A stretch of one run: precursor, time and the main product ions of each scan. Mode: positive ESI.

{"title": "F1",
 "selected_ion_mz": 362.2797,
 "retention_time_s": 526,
 "Mz": [196.116,116.070,109.102,137.061,158.957,171.877,343.241,193.189,283.148,90.980,256.181,297.214,330.282,263.270,334.186,191.145,360.231,201.126],
 "h": [1000,980,923,923,904,904,904,865,865,807,807,788,769,750,750,692,615,596]}

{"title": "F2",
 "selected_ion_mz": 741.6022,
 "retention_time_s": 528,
 "Mz": [376.279,388.281,377.285,389.283,378.293,379.294,390.296,374.269,369.194,431.365,561.254,249.102,287.172,417.262,500.136,485.314,739.284,323.146,368.110,469.303,175.070,343.235,310.029,373.153,389.209,694.335,739.451,385.312,448.321,467.223,586.851,673.287,487.298,535.149,554.372,389.091],
 "h": [1000,968,340,313,239,118,77,59,48,48,46,45,44,43,43,42,42,41,41,41,40,40,39,39,39,39,39,38,38,38,38,38,36,36,36,35]}

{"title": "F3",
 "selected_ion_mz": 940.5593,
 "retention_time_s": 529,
 "Mz": [513.316,544.335,808.443,638.346,179.101,545.340,514.322,809.454,292.159,222.118,287.092,639.346,937.551,391.204,244.075,495.310,470.349,449.278,265.150,764.435,319.222,317.197,590.378,515.321,278.147,405.219,557.328,226.948,591.371,254.104,375.219,637.404,291.154,810.453,376.216,588.375],
 "h": [1000,651,443,243,219,218,209,176,170,148,145,124,119,96,91,86,80,79,77,77,75,73,73,72,71,69,68,66,66,65,65,63,62,62,61,61]}

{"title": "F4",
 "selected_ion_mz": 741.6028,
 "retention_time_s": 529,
 "Mz": [376.280,388.282,377.289,389.281,390.287,378.297,414.652,738.490,290.313,302.118,589.240,246.155,372.292,255.135,362.135,435.214,343.209,440.240,734.669,107.088,421.302,323.224,325.687,639.463,110.065,225.118,353.083,406.305,411.283,269.155,295.214,359.123,281.189,424.264,220.933,353.244],
 "h": [1000,874,225,156,131,114,77,65,61,57,55,53,52,51,51,51,50,50,50,49,49,48,48,48,47,47,47,47,47,46,46,46,45,45,44,44]}

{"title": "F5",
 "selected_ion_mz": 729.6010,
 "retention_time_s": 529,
 "Mz": [376.279,377.285,229.117,378.296,388.283,161.058,362.260,379.304,153.075,377.367,229.041,143.029,173.140,174.134,488.300,562.329,389.287,173.056,358.177,725.317,249.130,316.238,374.126,109.096,187.075,212.112,384.219,230.125,364.277,632.544,341.235,370.275,417.323,299.074,521.457,673.411],
 "h": [1000,204,172,137,121,96,94,56,48,46,44,43,43,43,43,42,41,40,39,39,39,39,39,38,38,38,38,37,37,37,36,36,36,35,35,35]}

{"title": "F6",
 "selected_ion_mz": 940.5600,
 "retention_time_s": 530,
 "Mz": [513.318,544.335,638.346,808.441,809.449,514.321,545.339,287.094,222.120,515.325,639.351,810.442,764.457,469.331,405.223,500.354,179.101,244.071,495.303,291.153,543.324,343.222,247.161,485.324,790.427,378.233,574.349,605.402,553.239,288.096,470.325,529.314,746.431,406.234,254.109,375.220],
 "h": [1000,500,382,372,313,276,217,214,136,135,135,129,121,112,89,87,84,84,74,69,68,67,64,56,56,56,56,56,54,52,52,51,50,49,48,48]}

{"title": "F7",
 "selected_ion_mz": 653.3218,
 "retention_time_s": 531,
 "Mz": [339.285,340.289,575.265,576.264,568.265,503.243,651.431,603.256,637.274,635.292,573.252,604.261,437.231,561.259,425.240],
 "h": [1000,190,137,51,50,45,43,42,40,39,38,33,32,31,30]}

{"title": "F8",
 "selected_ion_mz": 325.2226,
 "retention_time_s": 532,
 "Mz": [162.135,147.117,316.161,263.252,264.233,139.112,299.095,300.222,221.132,246.223,147.100,281.220,282.155,149.059,246.802,286.310],
 "h": [1000,901,901,863,804,784,765,765,745,745,725,725,706,686,608,471]}

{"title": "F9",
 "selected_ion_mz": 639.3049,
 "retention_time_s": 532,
 "Mz": [325.211,538.256,561.252,565.247,326.212,451.208,339.288,336.281,452.227,521.259,566.249,493.255,466.233,465.235,637.406,503.239,595.289,505.219,467.237,547.233,551.276,537.253,504.247,539.261,475.203,621.270,526.267,549.245,319.309,327.219,337.346,404.202,438.252,492.211,492.250,476.259],
 "h": [1000,420,356,336,284,191,186,184,170,146,139,133,130,119,118,113,108,106,105,105,103,95,89,89,88,88,85,85,82,81,81,81,81,79,79,78]}

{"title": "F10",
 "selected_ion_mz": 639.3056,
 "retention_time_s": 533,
 "Mz": [325.209,561.246,538.257,565.237,621.274,562.251,539.258,493.255,326.212,451.209,636.380,339.287,566.248,503.240,475.222,637.456,425.228,467.229,589.244,501.216,466.235,519.250,452.212,461.196,637.256,563.257,551.377,504.251,595.392,523.235,165.088,579.254,519.201,524.236,516.302,206.154],
 "h": [1000,398,293,279,226,215,202,186,160,156,141,140,120,119,114,110,107,107,105,102,98,97,95,91,91,88,86,85,83,82,80,80,79,79,77,76]}

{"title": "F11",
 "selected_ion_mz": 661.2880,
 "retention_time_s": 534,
 "Mz": [341.291,376.277,659.417,339.285,378.299,539.227,342.291,282.168,658.394,239.179,601.233,643.256,445.218,153.024,336.279,657.448,345.175,275.118,359.224,211.151,310.207,323.024,384.167,392.325,161.095,223.142,305.177,325.214,585.213,298.192,594.043,339.190,363.026,507.328,659.489,294.165],
 "h": [1000,921,755,667,647,608,598,588,579,539,539,520,510,481,481,481,471,451,441,431,431,431,431,431,422,422,422,422,422,412,412,402,402,402,402,392]}

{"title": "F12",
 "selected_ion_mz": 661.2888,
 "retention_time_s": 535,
 "Mz": [659.450,658.397,461.187,339.286,659.391,347.257,659.288,363.217,346.269,573.206,495.267,308.160,370.309,341.290,378.299,608.388,235.139,348.258,175.070,224.134,291.131,523.195,276.162,440.311,431.270,534.928,602.244,621.321,222.139,307.162,511.924,340.292,374.230,384.206,460.843,538.359],
 "h": [1000,724,630,591,583,567,567,504,480,473,433,425,425,417,417,417,409,409,402,402,402,402,394,394,386,386,386,386,378,378,378,370,370,370,370,370]}

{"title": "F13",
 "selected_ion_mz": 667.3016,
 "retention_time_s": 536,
 "Mz": [649.267,563.271,580.270,339.285,581.265,548.203,650.269,517.222,352.287,564.268,435.212,436.219,589.243,664.445,461.183,479.208,351.288,621.265,516.222,652.396,519.234,339.792,518.222,607.251,664.267,665.449,648.481,590.239,325.204,511.321,664.401,379.291,341.237,515.193,551.266,553.281],
 "h": [1000,761,399,332,329,317,317,302,284,281,275,266,251,236,227,218,208,199,196,193,190,187,187,187,187,187,184,178,175,169,169,154,151,151,151,151]}

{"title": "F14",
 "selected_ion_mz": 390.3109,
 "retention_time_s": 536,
 "Mz": [388.283,185.137,325.167,105.077,343.301,138.090,210.016,233.999,254.169,122.062,267.164,249.158,325.214,183.119,294.070,328.160,375.313,171.098,190.945],
 "h": [1000,370,345,254,244,239,228,218,208,203,203,198,198,193,193,188,183,178,178]}

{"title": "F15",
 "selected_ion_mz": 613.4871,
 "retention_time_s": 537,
 "Mz": [611.410,246.161,365.258,130.157,411.246,339.080,414.810,175.959,611.350,518.326,537.210,404.297,529.176,592.390,97.096,281.209,438.930,326.341,299.197,592.167,226.945,271.098,279.187,290.205,487.347,462.768,598.480,306.169,307.085,539.237,158.962,230.163,434.289,570.330,596.432,207.098],
 "h": [1000,688,688,675,625,613,600,588,575,562,562,550,550,550,538,538,538,525,513,513,500,500,500,500,500,487,487,475,475,475,463,463,463,463,463,450]}

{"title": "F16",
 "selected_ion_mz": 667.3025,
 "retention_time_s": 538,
 "Mz": [649.264,650.268,563.262,580.268,517.220,479.205,621.269,589.242,590.252,651.271,663.460,564.268,665.417,622.269,506.192,339.288,518.219,623.283,665.465,665.287,480.214,505.178,516.205,576.259,466.190,501.186,340.280,463.247,566.272,665.365,535.211,140.047,519.213,605.267,420.219,536.265],
 "h": [1000,886,551,333,321,284,266,252,206,186,184,183,183,174,161,152,149,138,126,122,119,117,113,113,110,110,106,106,106,105,103,101,101,101,99,99]}

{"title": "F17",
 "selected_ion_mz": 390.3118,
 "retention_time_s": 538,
 "Mz": [388.275,280.082,251.063,273.144,233.770,375.305,167.068,247.149,267.175,343.002,388.686,323.697,372.338,149.015,157.103,318.195,109.100,265.147,302.211,205.041,347.258,325.206],
 "h": [1000,441,432,414,396,378,360,360,360,360,360,351,351,342,342,342,333,333,324,315,315,243]}

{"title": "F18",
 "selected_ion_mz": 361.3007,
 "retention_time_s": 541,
 "Mz": [249.162,250.170,209.131,210.132,235.147,158.966,223.143,237.160,157.097,236.149,161.057,234.141,317.169,196.133,226.948,293.237,210.162,251.174,179.117,286.311,359.201,96.085,147.106,148.049,220.129,123.115,244.207,305.688,211.143,320.287,171.111,169.215,205.143,266.244,277.165,334.314],
 "h": [1000,928,468,365,356,318,313,292,275,275,270,270,266,262,253,249,219,219,215,215,215,206,197,189,189,185,185,185,176,176,172,167,167,167,167,167]}

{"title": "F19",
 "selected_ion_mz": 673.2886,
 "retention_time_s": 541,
 "Mz": [671.384,554.192,670.412,613.230,655.250,641.235,286.046,371.244,135.119,670.356,614.257,240.029,323.199,547.150,123.126,319.188,332.003,378.288,548.501,415.170,597.244,611.399,206.085,336.191,359.262,616.256,655.456,659.468,670.481,294.267,343.267,365.316,377.270,438.238,506.275,563.278],
 "h": [1000,718,706,609,598,576,554,554,522,511,478,467,467,446,435,435,435,435,435,424,424,424,413,413,413,413,413,413,413,402,402,402,402,402,402,402]}

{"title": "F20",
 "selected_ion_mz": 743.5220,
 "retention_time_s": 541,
 "Mz": [376.279,460.276,712.195,674.277,388.279,315.156,244.036,629.449,403.305,211.159,329.155,505.353,428.270,612.590,317.134,377.282,408.345,549.849,153.075,232.135,339.284,132.067,226.957,267.935,332.214,673.276,306.196,351.260,361.072,427.270,429.268,470.347,613.244,673.442,157.091,402.258],
 "h": [1000,882,882,842,737,710,697,684,658,632,632,605,592,592,579,579,579,579,566,566,566,553,553,553,553,553,540,540,540,540,540,540,540,540,526,526]}

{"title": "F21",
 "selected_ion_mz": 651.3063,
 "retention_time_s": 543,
 "Mz": [573.248,633.267,574.251,634.271,601.243,545.246,487.209,575.254,602.241,499.210,635.278,517.220,529.221,587.228,603.241,527.203,559.225,501.219,513.184,490.230,486.208,530.216,408.216,636.289,471.201,528.213,518.221,634.152,474.193,536.273,500.214,445.197,514.195,577.240,497.930,475.206],
 "h": [1000,869,585,320,292,149,147,106,102,100,88,84,75,71,64,62,61,58,55,53,52,51,49,49,48,48,47,47,46,46,43,42,41,40,40,39]}

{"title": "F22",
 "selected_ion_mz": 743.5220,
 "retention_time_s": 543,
 "Mz": [646.438,226.947,460.272,433.306,365.213,740.472,616.381,278.140,393.297,673.245,306.191,409.029,538.377,592.307,395.235,629.259,184.890,388.283,200.109,292.120,300.193,194.132,406.296,443.160,529.331,301.218,393.236,655.434,411.262,548.776,300.852,305.288,352.279,478.358,491.308,740.268],
 "h": [1000,937,937,899,874,785,633,608,608,608,595,595,595,595,582,582,570,570,557,557,557,519,519,519,519,507,507,507,494,494,481,481,481,481,481,481]}

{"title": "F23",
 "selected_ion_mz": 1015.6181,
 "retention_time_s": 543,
 "Mz": [673.262,674.265,675.267],
 "h": [1000,446,120]}

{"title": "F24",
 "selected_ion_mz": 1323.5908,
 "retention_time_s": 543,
 "Mz": [673.262,674.264,675.266],
 "h": [1000,433,114]}

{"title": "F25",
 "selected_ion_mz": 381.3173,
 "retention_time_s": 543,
 "Mz": [361.286,362.290,251.178,363.297,250.169,379.299,249.161,223.149,175.105,235.147,268.183,157.099,364.309,211.145,378.291,218.196,165.131,139.114,267.173,331.220,361.942,117.055,184.068,201.135,230.153,299.893,361.227,189.120,306.227,227.145,219.102,379.218,143.086,256.213,302.093,145.097],
 "h": [1000,456,292,215,187,170,157,146,140,136,136,131,131,114,105,93,90,88,88,88,88,84,84,84,84,84,84,82,82,80,78,78,77,77,77,75]}

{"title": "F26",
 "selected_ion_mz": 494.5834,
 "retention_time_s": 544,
 "Mz": [449.269,371.252,270.313,491.312,455.959,332.224,227.096,300.103,349.222,479.321,242.282,491.855,327.233,315.293,343.304,105.069,285.073,417.277,329.195,419.317,460.300,473.745,393.294,426.332,456.771,311.137,254.137,259.159,279.196,441.272,455.185,117.896,439.288,477.344,179.141,191.140],
 "h": [1000,746,460,442,345,303,297,291,291,291,285,285,279,273,273,267,267,267,261,261,255,255,248,248,248,242,236,236,230,230,230,224,224,224,218,218]}

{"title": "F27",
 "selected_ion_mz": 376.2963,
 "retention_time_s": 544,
 "Mz": [361.291,155.044,374.722,149.129,166.082,197.126,93.073,221.134,265.186,191.137,374.268,111.111,235.151,321.216,159.115,169.103,184.001,251.169,261.137,179.085,308.887,209.125,211.115,250.164,331.213,359.262,333.284,373.217,141.074,144.099,277.178],
 "h": [1000,732,671,658,658,634,610,585,549,537,537,525,525,488,476,476,476,476,476,463,463,451,451,451,451,451,439,439,427,427,427]}

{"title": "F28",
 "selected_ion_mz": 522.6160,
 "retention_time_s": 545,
 "Mz": [520.364,339.230,520.576,364.261,481.321,290.225,447.272,519.399,158.112,377.753,464.520,246.182,407.307,143.064,149.092,292.195,231.133,306.178,444.082,482.226,208.093,335.144,463.354,482.332,489.298,311.221,465.348,195.114,248.135,394.302,450.239,268.300,332.337,411.350,449.319,495.282],
 "h": [1000,913,609,598,565,533,533,511,500,489,478,468,468,446,446,435,424,424,424,424,413,413,413,413,413,402,402,391,391,391,391,381,381,381,381,381]}

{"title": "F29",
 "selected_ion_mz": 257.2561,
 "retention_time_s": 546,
 "Mz": [149.138,187.169,153.124,163.147,201.181,103.073,159.141,145.122,237.219,200.131,219.209,101.058,157.123,178.164,233.220,173.153,215.196,135.123,201.160,118.088,131.101,177.157,144.839,125.098,195.170,111.075,121.096,154.126,219.046,255.237,117.090],
 "h": [1000,952,846,817,769,750,606,577,577,529,490,452,452,433,433,423,404,394,394,385,385,385,375,365,346,337,337,337,337,337,317]}

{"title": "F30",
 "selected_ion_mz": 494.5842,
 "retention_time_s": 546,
 "Mz": [270.310,492.562,492.335,271.323,371.253,492.209,450.303,491.341,424.137,155.084,160.865,434.115,201.158,344.242,239.083,242.284,423.170,215.146,238.138,430.303,224.110,247.149,299.873,312.793,363.773,229.153,226.946,356.052,436.294,475.884,182.025,360.044,462.404,128.056,471.444,369.241],
 "h": [1000,736,677,667,657,637,618,579,529,510,490,471,461,451,441,441,441,432,432,432,422,422,422,422,422,412,402,402,392,392,382,373,373,363,363,353]}

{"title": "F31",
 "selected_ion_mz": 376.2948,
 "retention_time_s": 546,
 "Mz": [361.286,249.161,313.207,307.263,125.136,250.165,374.209,208.133,196.115,223.026,274.159,266.182,301.206,295.199,121.105,225.166,359.289,157.094,318.113,331.222,249.218,374.261,223.146,337.303],
 "h": [1000,425,359,342,337,337,326,321,276,276,276,265,254,243,232,226,216,204,199,199,193,171,166,166]}

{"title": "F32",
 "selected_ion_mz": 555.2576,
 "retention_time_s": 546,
 "Mz": [301.211,537.228,538.225,553.355,553.259,303.217,413.342,551.392,302.214,552.386,551.249,539.237,552.332,271.252,500.206,450.020,277.143,175.094,299.193,506.284,519.332,524.325,428.246,522.203,552.630,404.449,411.868,164.100,512.328,345.680,371.096,422.355,534.257,553.510,187.141,413.848],
 "h": [1000,268,184,170,123,116,109,92,90,83,79,76,73,70,64,63,60,59,59,58,58,58,57,57,57,56,54,53,53,52,52,52,52,52,51,51]}

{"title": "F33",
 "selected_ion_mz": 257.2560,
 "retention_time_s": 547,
 "Mz": [139.110,201.180,149.128,131.102,103.074,187.168,117.089,145.126,131.007,111.115,153.125,107.083,207.126,121.100,125.093,163.148,198.059,215.195,219.195,202.189,171.137,173.151,205.195,208.130,237.215,154.017,177.160,219.093],
 "h": [1000,855,811,789,700,700,644,544,533,522,522,478,467,455,455,455,455,455,455,433,422,422,422,422,422,400,400,400]}

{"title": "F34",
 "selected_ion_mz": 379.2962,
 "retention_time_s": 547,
 "Mz": [361.287,157.101,376.279,377.298,201.166,331.210,181.159,249.160,301.212,107.092,362.288,217.158,295.191,181.040,137.128,332.301,282.285,313.197,143.083,164.064,215.140,255.256,238.210,274.161,375.143,171.124,202.167,251.170,255.838,195.110,229.198,323.260,145.940,203.104,269.220,193.099],
 "h": [1000,961,797,766,610,531,524,461,453,438,430,422,414,375,367,360,352,352,344,344,336,336,328,328,328,321,321,321,321,312,312,312,305,297,297,289]}

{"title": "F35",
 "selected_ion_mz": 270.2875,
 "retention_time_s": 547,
 "Mz": [191.992,166.991,208.130,132.958,123.124,232.136,148.066,231.866,244.860,251.230,242.047,143.980,115.961,133.946,129.952,228.145,176.157],
 "h": [1000,491,491,466,414,414,405,396,396,388,379,371,362,362,354,354,310]}

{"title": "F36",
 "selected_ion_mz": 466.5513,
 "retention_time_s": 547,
 "Mz": [464.279,242.281,463.283,365.297,464.317,423.308,410.286,451.334,419.758,451.387,425.248,159.113,268.297,163.071,195.112,357.145,197.105,262.193,353.274,403.337,422.304,463.187,219.144,223.113,375.332,177.088,446.367,199.074,226.110,271.164,347.336,243.166,377.220,424.144,448.385,433.286],
 "h": [1000,582,473,436,394,364,333,303,297,297,285,273,273,267,267,267,260,260,260,254,248,248,236,236,236,230,230,224,224,224,224,218,218,212,206,188]}

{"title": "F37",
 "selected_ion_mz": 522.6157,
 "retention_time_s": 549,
 "Mz": [450.227,520.345,448.816,151.150,193.059,419.223,502.365,145.102,151.077,270.269,500.482,270.315,432.232,200.861,242.247,250.224,481.295,501.805,157.098,463.426,171.095,229.158,237.056,211.118,266.107,448.319,482.344,501.283,519.399,435.283,464.262,480.319,227.138,483.280,302.186,421.271],
 "h": [1000,905,873,809,809,778,762,746,746,746,746,698,698,682,682,682,682,682,651,651,635,635,635,619,603,603,603,603,603,587,587,587,571,571,556,556]}

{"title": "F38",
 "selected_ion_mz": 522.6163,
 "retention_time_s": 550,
 "Mz": [300.141,305.225,520.579,397.291,435.251,185.125,144.090,342.699,270.315,309.206,193.049,298.227,481.339,191.107,395.765,393.259,407.295,411.217,519.558,476.266,149.066,381.285,351.241,285.211,430.278,520.343,480.308,271.314,519.355],
 "h": [1000,983,865,814,814,780,763,763,746,746,729,729,729,712,695,678,678,678,678,661,644,644,627,610,593,577,559,542,458]}

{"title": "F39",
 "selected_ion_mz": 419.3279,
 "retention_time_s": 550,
 "Mz": [417.294,339.283,183.057,218.869,363.215,390.324,245.140,375.281,397.387,156.044,311.182,351.245,416.323,155.091,349.784,377.815,328.296,207.172,144.104,276.185,369.271,129.021,395.298,192.107,378.295,358.353,377.235,389.238,412.728],
 "h": [1000,163,113,109,109,109,107,107,107,103,103,96,96,94,94,94,90,88,86,84,80,78,78,75,75,73,73,73,73]}

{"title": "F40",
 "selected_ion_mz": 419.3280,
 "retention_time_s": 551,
 "Mz": [417.295,353.299,339.289,399.320,354.307,370.688,121.102,109.104,185.047,135.115,410.028,351.223,348.832,238.176,339.230],
 "h": [1000,185,69,65,56,43,40,39,36,35,34,32,32,30,30]}

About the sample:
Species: Cyanobacteria
Mass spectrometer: maXis
Study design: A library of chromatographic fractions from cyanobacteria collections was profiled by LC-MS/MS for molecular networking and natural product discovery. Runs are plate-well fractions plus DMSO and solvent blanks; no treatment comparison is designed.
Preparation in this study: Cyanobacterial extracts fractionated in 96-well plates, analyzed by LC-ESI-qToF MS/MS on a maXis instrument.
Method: LC-ESI-qToF MS/MS, maXis
Project: Cyanobacteria
